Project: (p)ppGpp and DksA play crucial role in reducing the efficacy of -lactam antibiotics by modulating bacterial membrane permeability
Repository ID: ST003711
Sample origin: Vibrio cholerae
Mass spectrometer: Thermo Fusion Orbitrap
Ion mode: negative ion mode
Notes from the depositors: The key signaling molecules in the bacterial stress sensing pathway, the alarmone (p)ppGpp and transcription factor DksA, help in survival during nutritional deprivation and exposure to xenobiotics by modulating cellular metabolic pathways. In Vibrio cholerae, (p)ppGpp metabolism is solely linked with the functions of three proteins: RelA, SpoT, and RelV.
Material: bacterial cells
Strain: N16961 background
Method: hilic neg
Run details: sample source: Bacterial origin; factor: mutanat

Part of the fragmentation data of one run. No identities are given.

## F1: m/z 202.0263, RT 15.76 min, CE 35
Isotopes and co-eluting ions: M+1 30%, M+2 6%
mz = [50.9008, 59.0135, 67.0002, 99.9892, 164.9390, 168.8501, 188.9675];
intensity = [101, 999, 99, 101, 116, 124, 104];

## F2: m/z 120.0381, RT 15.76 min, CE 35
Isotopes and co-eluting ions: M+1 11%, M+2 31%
mz = [59.0135, 60.0169];
intensity = [999, 134];

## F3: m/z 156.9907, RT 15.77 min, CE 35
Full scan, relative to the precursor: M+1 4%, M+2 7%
mz = [59.0135];
intensity = [999];

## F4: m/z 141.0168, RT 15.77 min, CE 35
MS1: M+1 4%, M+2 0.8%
mz = [59.0135];
intensity = [999];

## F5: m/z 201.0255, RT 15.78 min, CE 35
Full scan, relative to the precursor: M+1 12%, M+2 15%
mz = [59.0135, 87.8647, 157.0352, 196.1640, 201.0244];
intensity = [999, 26, 67, 27, 49];

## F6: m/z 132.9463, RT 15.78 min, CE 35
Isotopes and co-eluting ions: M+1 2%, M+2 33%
mz = [59.0135, 70.0033, 78.0556, 110.8673];
intensity = [999, 155, 167, 155];

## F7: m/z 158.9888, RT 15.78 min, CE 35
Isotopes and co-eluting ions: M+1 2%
mz = [59.0135, 60.0168, 61.0177];
intensity = [999, 22, 31];

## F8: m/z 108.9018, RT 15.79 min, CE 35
mz = [61.5790, 63.2506, 64.4822, 65.8274, 66.7039, 69.3229, 72.6727, 73.9266, 81.1252, 82.8025, 85.8068, 88.6941, 89.6764, 95.4018];
intensity = [842, 816, 783, 914, 951, 965, 825, 964, 942, 869, 874, 918, 999, 964];

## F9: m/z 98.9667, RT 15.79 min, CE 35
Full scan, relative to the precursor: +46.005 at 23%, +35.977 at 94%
mz = [57.9802, 59.0134, 60.9926, 63.0817];
intensity = [256, 392, 999, 219];

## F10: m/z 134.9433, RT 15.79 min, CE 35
mz = [59.0133, 104.9579];
intensity = [999, 326];

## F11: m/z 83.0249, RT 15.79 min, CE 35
mz = [52.9420, 53.3726, 55.1271, 74.0820, 83.0247];
intensity = [463, 427, 427, 608, 999];

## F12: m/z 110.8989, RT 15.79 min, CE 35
mz = [53.2822, 58.9997, 67.1658, 85.9134, 89.2570, 91.6856, 94.6051, 98.7677];
intensity = [715, 756, 776, 757, 691, 725, 751, 999];
